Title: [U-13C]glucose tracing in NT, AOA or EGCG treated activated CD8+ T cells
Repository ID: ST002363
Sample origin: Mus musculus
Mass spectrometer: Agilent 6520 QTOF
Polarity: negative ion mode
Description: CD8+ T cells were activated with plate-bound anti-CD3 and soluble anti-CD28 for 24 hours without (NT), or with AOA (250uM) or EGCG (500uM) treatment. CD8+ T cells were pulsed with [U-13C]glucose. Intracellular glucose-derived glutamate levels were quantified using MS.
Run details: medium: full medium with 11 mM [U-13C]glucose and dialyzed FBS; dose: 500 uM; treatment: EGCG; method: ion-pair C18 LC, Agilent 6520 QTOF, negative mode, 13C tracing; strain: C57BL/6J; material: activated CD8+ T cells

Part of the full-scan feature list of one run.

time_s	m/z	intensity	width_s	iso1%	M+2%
4	317.003	1.2e3	5	-	-
5	339.002	1.3e3	17	-	-
6	375.002	1.1e3	6	-	-
6	264.997	1.2e3	2	-	-
7	176.996	1.8e3	2	-	-
7	337.004	1.2e3	2	-	-
8	276.995	1.5e3	6	-	-
8	170.945	1.1e3	1	-	-
8	226.992	2.5e3	6	-	-
8	341.005	1.2e3	2	-	-
8	321.001	1.1e3	1	-	-
8	218.993	1.2e3	5	-	-
9	323.007	1.5e3	5	-	-
9	268.996	1.4e3	3	-	-
9	394.997	1.2e3	5	-	-
9	162.992	1.1e3	8	-	-
9	300.999	1.2e3	3	-	-
10	273.011	1.3e3	5	-	-
10	337.012	1.3e3	2	-	-
10	191.004	1.1e3	4	-	-
10	308.997	1.4e3	2	-	-
10	264.995	1.4e3	5	-	-
10	379.000	1.3e3	20	-	-
10	375.002	1.2e3	8	-	-
11	269.001	1.1e3	4	-	-
12	309.001	1.4e3	2	-	-
12	268.997	1.1e3	8	-	-
12	264.998	1.4e3	5	-	-
12	218.991	1.2e3	7	-	-
12	326.999	1.1e3	5	-	-
13	318.995	1.2e3	3	-	-
13	360.999	1.3e3	8	-	-
13	276.996	1.6e3	13	-	-
14	307.001	1.2e3	5	-	-
14	455.006	1.2e3	9	-	-
14	355.009	1.5e3	11	-	-
14	330.995	1.2e3	2	-	-
14	358.998	1.3e3	19	-	-
14	435.010	1.1e3	5	-	-
14	341.001	1.6e3	10	-	-
14	162.992	1.3e3	3	-	-
15	405.009	1.5e3	22	-	-
15	180.988	1.3e3	30	-	-
16	308.998	1.5e3	5	-	-
16	264.994	1.4e3	5	-	-
16	296.987	2.6e3	19	-	-
17	333.005	1.1e3	9	-	-
18	437.015	1.3e3	2	-	-
18	230.996	1.1e3	4	-	-
19	319.000	1.2e3	3	-	-
19	353.001	1.2e3	5	-	-
19	323.006	1.5e3	10	-	-
19	387.006	1.1e3	2	-	-
19	264.994	1.7e3	15	-	-
19	256.997	1.2e3	14	-	-
19	289.004	1.1e3	3	-	-
19	246.997	1.2e3	3	-	-
20	307.000	1.3e3	10	-	-
20	241.006	1.8e3	17	-	-
21	309.001	1.6e3	10	-	-
21	392.997	1.2e3	2	-	-
21	337.009	1.2e3	13	-	-
22	247.000	1.4e3	17	-	-
22	244.993	1.8e3	17	-	-
22	269.000	1.4e3	7	-	-
22	325.002	1.3e3	14	-	-
22	218.992	1.3e3	4	-	-
22	226.992	2.9e3	41	-	-
22	268.995	1.2e3	3	-	-
23	341.002	1.6e3	33	-	-
23	339.003	1.3e3	3	-	-
23	357.003	1.3e3	8	-	-
23	259.001	2.1e3	26	-	-
23	256.998	1.2e3	5	-	-
24	385.004	1.2e3	7	-	-
24	327.002	1.2e3	8	-	-
24	318.998	1.2e3	5	-	-
25	191.007	1.3e3	4	-	-
25	305.006	1.1e3	4	-	-
26	177.000	1.6e3	2	-	-
26	360.998	1.5e3	17	-	-
26	373.005	1.4e3	13	-	-
26	375.003	1.2e3	5	-	-
26	308.999	1.4e3	7	-	-
27	301.000	1.2e3	16	-	-
27	176.998	1.9e3	23	-	-
27	355.010	1.4e3	4	-	-
27	218.991	1.3e3	4	-	-
27	253.000	1.2e3	4	-	-
27	280.998	1.2e3	15	-	-
29	319.001	1.2e3	2	-	-
29	276.995	1.5e3	3	-	-
29	317.003	1.1e3	5	-	-
29	289.009	1.1e3	3	-	-
30	244.993	1.9e3	8	-	-
30	355.006	1.4e3	9	-	-
30	417.006	1.2e3	9	-	-
30	359.000	1.3e3	10	-	-
31	289.003	1.4e3	2	-	-
31	307.001	1.3e3	18	-	-
31	361.002	1.2e3	3	-	-
31	378.999	1.1e3	19	-	-
32	327.002	1.2e3	8	-	-
32	246.997	1.2e3	6	-	-
32	351.004	1.2e3	4	-	-
32	339.007	1.2e3	7	-	-
32	252.999	1.2e3	6	-	-
32	375.004	1.4e3	3	-	-
33	419.011	1.3e3	10	-	-
33	321.004	1.2e3	19	-	-
35	357.000	1.2e3	2	-	-
35	337.008	1.1e3	5	-	-
35	244.993	1.5e3	4	-	-
35	323.008	1.3e3	9	-	-
36	264.997	1.3e3	2	-	-
36	287.002	1.3e3	2	-	-
36	252.998	1.2e3	10	-	-
36	276.996	1.5e3	19	-	-
36	361.001	1.2e3	3	-	-
37	357.006	1.2e3	2	-	-
38	241.006	1.7e3	19	-	-
38	343.002	1.4e3	32	-	-
38	330.996	1.3e3	5	-	-
39	308.998	1.5e3	2	-	-
39	373.003	1.5e3	11	-	-
39	118.992	1.1e3	29	-	-
39	251.000	1.1e3	4	-	-
39	162.991	1.2e3	8	-	-
39	264.994	1.2e3	4	-	-
39	437.010	1.2e3	28	-	-
39	339.002	1.1e3	14	-	-
40	273.011	1.3e3	17	-	-
40	300.999	1.2e3	4	-	-
40	325.000	1.1e3	4	-	-
41	244.994	1.6e3	3	-	-
41	268.999	1.2e3	4	-	-
42	223.011	1.3e3	9	-	-
42	264.998	1.2e3	2	-	-
42	393.003	1.2e3	12	-	-
42	323.009	1.4e3	2	-	-
42	291.009	1.3e3	2	-	-
43	323.007	1.4e3	6	-	-
43	246.997	1.3e3	4	-	-
43	218.992	1.1e3	10	-	-
43	273.010	1.1e3	5	-	-
44	209.003	1.8e3	15	-	-
44	360.998	1.6e3	10	-	-
44	305.012	1.2e3	8	-	-
45	209.004	1.7e3	19	-	-
45	244.994	1.4e3	7	-	-
45	355.007	1.4e3	11	-	-
45	309.003	1.3e3	2	-	-
45	337.009	1.2e3	15	-	-
46	264.993	1.3e3	4	-	-
46	317.010	1.1e3	10	-	-
46	241.008	1.7e3	7	-	-
46	180.988	1.1e3	17	-	-
47	287.008	1.1e3	1	-	-
47	309.001	1.2e3	3	-	-
47	162.994	1.1e3	8	-	-
47	357.004	1.1e3	11	-	-
47	246.997	1.1e3	3	-	-
48	264.998	1.1e3	3	-	-
48	355.007	1.1e3	5	-	-
48	259.000	1.6e3	3	-	-
48	323.006	1.4e3	11	-	-
49	100.960	3.0e3	42	-	-
50	373.002	1.3e3	3	-	-
50	264.993	1.2e3	5	-	-
51	278.998	1.2e3	2	-	-
52	372.999	1.4e3	1	-	-
52	339.006	1.3e3	2	-	-
53	241.006	1.3e3	3	-	-
53	343.003	1.2e3	3	-	-
53	373.005	1.1e3	1	-	-
54	176.998	1.7e3	17	-	-
54	378.999	1.2e3	6	-	-
54	241.009	1.1e3	3	-	-
55	372.999	1.1e3	2	-	-
56	264.997	1.4e3	5	-	-
58	226.990	1.7e3	5	-	-
58	361.000	1.2e3	17	-	-
59	241.002	1.4e3	1	-	-
60	307.000	1.1e3	9	-	-
61	246.997	1.2e3	3	-	-
61	305.006	1.2e3	3	-	-
61	392.999	1.1e3	5	-	-
62	278.993	1.3e3	4	-	-
62	114.991	2.1e3	29	-	-
63	264.997	1.3e3	3	-	-
64	323.007	1.3e3	10	-	-
64	360.998	1.2e3	3	-	-
64	170.944	2.2e3	12	-	-
65	296.986	2.8e3	40	-	-
65	209.005	1.2e3	3	-	-
66	343.005	1.4e3	15	-	-
66	375.005	1.3e3	14	-	-
67	373.001	1.5e3	4	-	-
68	246.997	1.2e3	4	-	-
68	391.002	1.1e3	12	-	-
69	226.987	2.0e3	10	-	-
70	234.995	1.2e3	6	-	-
70	323.001	1.4e3	5	-	-
70	273.009	1.2e3	4	-	-
70	317.008	1.1e3	4	-	-
71	170.945	2.3e3	2	-	-
71	194.994	1.2e3	10	-	-
72	374.999	1.3e3	3	-	-
72	344.999	1.2e3	8	-	-
72	289.003	1.1e3	4	-	-
72	278.994	1.1e3	4	-	-
73	469.012	1.3e3	9	-	-
73	194.998	1.3e3	3	-	-
73	390.998	1.2e3	6	-	-
73	351.001	1.7e3	10	-	-
73	393.001	1.5e3	11	-	-
73	280.999	1.3e3	7	-	-
73	405.007	1.3e3	26	-	-
73	401.007	1.2e3	2	-	-
73	319.001	1.6e3	8	-	-
73	357.003	1.4e3	18	-	-
73	371.001	1.2e3	4	-	-
74	323.005	1.6e3	3	-	-
74	330.998	1.3e3	15	-	-
74	294.997	1.3e3	2	-	-
74	411.005	1.3e3	8	-	-
74	369.005	1.2e3	1	-	-
74	441.006	1.3e3	5	-	-
74	419.014	1.3e3	5	-	-
74	223.015	1.5e3	7	-	-
74	377.001	1.3e3	4	-	-
74	487.006	1.3e3	3	-	-
74	423.003	1.2e3	10	-	-
74	226.992	2.1e3	5	-	-
74	375.002	1.6e3	11	-	-
74	316.999	1.5e3	2	-	-
74	305.010	1.4e3	7	-	-
74	431.005	1.2e3	3	-	-
74	471.008	1.2e3	9	-	-
75	298.999	1.3e3	6	-	-
75	457.010	1.2e3	3	-	-
75	449.009	1.2e3	10	-	-
75	278.990	1.2e3	2	-	-
75	165.039	2.0e3	6	-	-
75	239.058	1.9e3	5	-	-
75	380.999	1.5e3	9	-	-
75	345.003	1.3e3	2	-	-
75	417.010	1.2e3	2	-	-
75	363.006	1.1e3	7	-	-
75	309.002	1.4e3	5	-	-
75	313.078	1.3e3	3	34	-
75	396.999	1.3e3	2	-	-
75	503.008	1.2e3	11	-	-
75	485.008	1.1e3	6	-	-
75	327.004	1.2e3	4	-	-
76	391.000	1.7e3	1	-	-
76	437.014	1.5e3	4	-	-
76	433.014	1.4e3	6	-	-
76	383.008	1.3e3	7	-	-
76	425.006	1.3e3	11	-	-
76	409.006	1.2e3	2	-	-
76	373.007	2.0e3	3	-	-
76	363.002	1.5e3	2	-	-
76	344.998	1.5e3	2	-	-
76	334.999	1.4e3	2	-	-
76	451.011	1.4e3	7	-	-
76	331.000	1.3e3	2	-	-
76	501.013	1.2e3	9	-	-
76	377.005	1.1e3	2	-	-
76	276.997	1.4e3	10	-	-
76	385.003	1.2e3	7	-	-
76	353.003	1.2e3	18	-	-
76	451.015	1.2e3	4	-	-
76	423.007	1.2e3	3	-	-
76	231.000	1.1e3	5	-	-
76	349.005	1.2e3	6	-	-
77	455.007	1.6e3	17	-	-
77	303.007	1.2e3	1	-	-
77	283.002	1.2e3	3	-	-
77	367.006	1.4e3	6	-	-
77	415.007	1.4e3	4	-	-
77	467.005	1.3e3	11	-	-
77	241.008	1.9e3	13	-	-
77	393.002	1.7e3	5	-	-
77	427.001	1.3e3	1	-	-
77	387.010	1.3e3	11	-	-
77	369.006	1.3e3	5	-	-
77	431.014	1.3e3	2	-	-
77	447.011	1.2e3	7	-	-
77	415.011	1.2e3	7	-	-
77	308.999	1.3e3	5	-	-
77	234.995	1.2e3	2	-	-
77	409.002	1.2e3	1	-	-
78	373.002	1.9e3	7	-	-
78	394.999	1.6e3	13	-	-
78	330.995	1.4e3	1	-	-
78	345.003	1.4e3	3	-	-
78	327.000	1.3e3	4	-	-
78	250.146	1.1e3	2	-	-
78	433.139	1.7e3	2	-	-
78	319.000	1.6e3	6	-	-
78	209.006	1.5e3	2	-	-
78	419.016	1.5e3	2	-	-
78	435.007	1.3e3	10	-	-
78	439.009	1.3e3	17	-	-
78	421.011	1.2e3	5	-	-
78	256.999	1.1e3	1	-	-
78	262.996	1.1e3	1	-	-
78	361.000	1.8e3	10	-	-
78	247.000	1.4e3	2	-	-
78	218.992	1.4e3	10	-	-
78	407.001	1.2e3	6	-	-
78	339.004	1.6e3	17	-	-
78	273.011	1.6e3	11	-	-
78	209.003	1.5e3	16	-	-
78	337.012	1.4e3	11	-	-
78	467.011	1.2e3	6	-	-
78	377.007	1.2e3	3	-	-
79	278.985	1.8e3	1	-	-
79	234.990	1.3e3	3	-	-
79	409.001	1.2e3	5	-	-
79	427.007	1.2e3	5	-	-
79	407.007	1.1e3	2	-	-
79	419.010	1.5e3	9	-	-
79	317.002	1.3e3	6	-	-
79	294.996	1.3e3	5	-	-
79	349.000	1.2e3	2	-	-
80	246.994	1.7e3	4	-	-
80	230.999	1.2e3	3	-	-
80	170.943	1.2e3	4	-	-
80	346.997	1.2e3	6	-	-
80	287.005	1.1e3	3	-	-
80	363.002	1.1e3	2	-	-
80	312.998	1.5e3	8	-	-
80	330.999	1.4e3	2	-	-
80	403.009	1.3e3	7	-	-
80	451.010	1.2e3	3	-	-
80	256.995	1.1e3	3	-	-
80	226.991	2.6e3	11	-	-
80	360.996	1.9e3	3	-	-
80	291.005	1.9e3	12	-	-
80	344.998	1.5e3	9	-	-
80	274.994	1.2e3	5	-	-
80	385.007	1.2e3	3	-	-
80	413.008	1.2e3	2	-	-
80	313.074	1.2e3	3	-	-
81	264.994	2.0e3	27	-	-
81	337.006	1.5e3	1	-	-
81	289.005	1.4e3	8	-	-
81	241.004	1.7e3	2	-	-
81	160.841	1.4e3	8	-	-
81	415.002	1.2e3	3	-	-
82	403.003	1.3e3	3	-	-
82	310.995	1.2e3	1	-	-
82	162.838	1.4e3	5	-	-
82	373.002	2.0e3	3	-	-
82	244.997	1.5e3	9	-	-
82	309.001	1.6e3	3	-	-
83	239.056	1.8e3	4	-	-
83	424.996	1.2e3	2	-	-
83	218.989	2.2e3	5	-	-
83	213.012	1.9e3	2	-	-
83	371.003	1.3e3	9	-	-
83	313.002	1.4e3	3	-	-
83	236.988	1.4e3	3	-	-
83	194.996	1.2e3	11	-	-
83	180.979	2.1e3	6	-	-
83	318.995	1.8e3	2	-	-
83	264.997	1.5e3	4	-	-
83	303.002	1.3e3	8	-	-
83	311.000	1.2e3	10	-	-
84	223.133	1.7e3	2	-	-
84	209.004	1.4e3	3	-	-
84	489.005	1.3e3	6	-	-
84	296.988	3.2e3	10	-	-
84	199.803	2.3e3	2	-	-
84	358.998	2.0e3	4	-	-
84	276.996	1.9e3	7	-	-
84	343.001	1.8e3	19	-	-
84	319.001	1.7e3	3	-	-
84	250.998	1.7e3	9	-	-
84	325.001	1.6e3	16	-	-
84	283.004	1.6e3	8	-	-
84	378.999	1.5e3	18	-	-
84	487.010	1.4e3	10	-	-
84	363.006	1.3e3	3	-	-
84	307.002	2.0e3	15	-	-
84	301.000	1.9e3	15	-	-
84	387.011	1.7e3	4	-	-
84	397.004	1.5e3	10	-	-
84	289.000	1.5e3	4	-	-
84	256.997	1.4e3	3	-	-
84	383.009	1.4e3	8	-	-
84	399.007	1.4e3	15	-	-
84	409.005	1.4e3	5	-	-
84	315.003	1.4e3	14	-	-
84	505.008	1.4e3	6	-	-
84	421.009	1.3e3	3	-	-
84	411.006	1.3e3	4	-	-
84	459.005	1.1e3	6	-	-
